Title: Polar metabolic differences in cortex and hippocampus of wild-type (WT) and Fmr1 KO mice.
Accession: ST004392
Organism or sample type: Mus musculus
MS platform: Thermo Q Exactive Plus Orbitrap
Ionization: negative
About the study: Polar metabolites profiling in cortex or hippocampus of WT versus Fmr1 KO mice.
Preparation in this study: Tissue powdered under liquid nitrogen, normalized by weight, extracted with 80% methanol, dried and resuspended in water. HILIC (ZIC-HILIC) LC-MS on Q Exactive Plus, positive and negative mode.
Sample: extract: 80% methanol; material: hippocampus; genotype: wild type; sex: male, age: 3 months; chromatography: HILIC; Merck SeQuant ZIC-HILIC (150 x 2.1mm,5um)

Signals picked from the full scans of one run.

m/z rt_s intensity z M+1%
611.145 648 6.2e6 1 26
166.974 648 1.9e6 1 4
305.069 648 1.2e6 2 25
76.969 648 7.6e5 - -
236.023 648 5.4e5 1 9
226.941 648 4.7e5 - -
244.952 649 6.1e5 - -
613.141 649 6.2e5 - -
174.040 652 1.7e6 - -
175.024 652 5.4e5 - -
261.073 653 6.3e5 - -
88.039 653 4.2e5 - -
275.017 655 4.7e5 1 7
89.023 658 4.4e6 - -
102.055 658 7.9e5 - -
442.017 664 5.0e6 1 11
338.989 664 1.7e6 - -
294.993 664 4.6e5 - -
78.958 666 9.7e5 - -
173.008 668 1.1e6 - -
85.028 669 3.8e5 1 8
191.019 671 3.6e7 1 7
111.007 671 4.5e6 1 6
96.959 671 2.2e6 - -
106.040 671 9.3e5 - -
129.018 671 7.1e5 1 6
138.969 680 6.3e5 - -
230.529 680 8.8e5 - -
89.023 681 3.5e6 - -
462.067 681 1.3e6 1 15
205.035 681 1.1e6 1 8
174.040 681 7.0e5 1 8
368.999 681 3.9e5 - -
604.070 681 9.0e5 1 18
78.958 690 7.6e5 - -
106.040 691 9.0e5 - -
89.023 700 3.0e6 - -
106.040 707 1.0e6 1 6
320.978 707 6.0e5 - -
107.035 707 3.5e5 - -
93.033 709 1.2e6 - -
89.023 719 3.1e6 - -
93.033 719 1.2e6 - -
521.984 719 9.3e5 1 12
85.028 720 3.5e5 - -
237.007 721 3.6e5 1 8
76.969 722 7.2e5 - -
129.018 722 6.1e5 1 7
579.027 722 4.2e5 1 17
93.033 725 1.2e6 - -
89.023 731 2.1e6 - -
106.040 732 6.8e5 - -
76.969 733 7.1e5 - -
106.040 739 5.4e5 - -
78.958 739 5.4e5 - -
76.969 742 7.5e5 - -
106.040 748 1.3e6 - -
93.033 748 1.2e6 - -
89.023 751 3.2e6 - -
129.091 752 3.5e5 - -
320.062 757 3.7e6 1 13
89.023 757 3.1e6 - -
302.052 757 2.9e6 1 12
145.097 758 2.7e6 1 7
240.051 758 8.1e5 1 11
76.969 758 7.5e5 - -
88.039 758 3.7e5 - -
78.958 763 4.5e5 - -
93.033 764 1.2e6 - -
89.023 767 2.8e6 - -
89.023 770 2.6e6 - -
106.040 771 7.9e5 - -
76.969 771 7.7e5 - -
102.055 777 6.7e5 - -
131.081 777 3.7e5 - -
89.023 779 2.8e6 - -
96.968 779 4.8e5 - -
78.958 781 4.2e5 - -
102.055 784 6.0e5 - -
76.969 786 7.8e5 - -
96.968 786 4.8e5 - -
106.040 787 9.1e5 - -
154.946 787 7.2e5 - -
173.103 793 4.0e6 1 6
131.081 793 1.3e6 1 6
93.033 793 1.2e6 - -
107.035 795 5.3e5 1 4
78.958 795 3.8e5 - -
94.979 797 2.2e6 - -
154.946 797 8.1e5 - -
106.040 799 1.4e6 - -
76.969 802 7.9e5 - -
89.023 805 2.6e6 - -
93.033 806 1.2e6 - -
102.055 806 6.3e5 - -
154.946 811 5.8e5 - -
89.023 812 2.5e6 - -
109.039 819 3.9e5 1 7
115.075 819 3.6e5 - -
93.033 821 1.1e6 - -
78.958 821 3.6e5 - -
166.053 822 3.6e5 - -
96.968 825 3.7e5 - -
106.040 827 1.2e6 1 5
93.033 827 1.1e6 - -
154.946 831 5.9e5 - -
76.969 832 7.6e5 - -
112.936 843 4.3e5 - -
89.023 844 2.5e6 - -
89.023 849 2.5e6 - -
115.075 851 4.0e5 - -
106.040 853 9.7e5 - -
154.946 853 5.5e5 - -
143.107 854 3.6e5 - -
89.023 856 2.6e6 - -
93.033 859 1.2e6 - -
76.969 862 7.5e5 - -
94.979 863 2.1e6 - -
106.040 866 9.5e5 - -
102.055 866 7.3e5 - -
89.023 875 2.1e6 - -
166.053 878 3.5e5 - -
76.969 881 7.1e5 - -
115.075 885 3.8e5 - -
106.040 888 1.0e6 - -
115.075 894 3.9e5 - -
106.040 897 9.6e5 - -
89.023 904 2.4e6 - -
93.033 904 1.1e6 - -
106.040 904 7.6e5 - -
115.075 904 4.0e5 - -
129.091 904 3.6e5 - -
166.053 904 3.6e5 - -
93.033 910 1.2e6 - -
106.040 913 8.6e5 - -
89.023 914 2.2e6 - -
166.053 914 4.0e5 - -
115.075 916 4.0e5 - -
106.040 920 8.2e5 - -
76.969 926 7.6e5 - -
166.053 926 3.9e5 - -
106.040 929 2.3e6 1 5
89.023 929 2.2e6 - -
107.035 929 8.2e5 1 4
109.039 929 5.5e5 1 6
132.056 929 5.1e5 1 7
106.040 945 1.1e6 - -
94.979 946 1.9e6 - -
106.040 957 1.5e6 - -
107.035 957 5.6e5 1 5
166.053 970 3.5e5 - -
116.927 973 2.2e6 - -
115.075 973 3.9e5 - -
106.040 979 1.0e6 - -
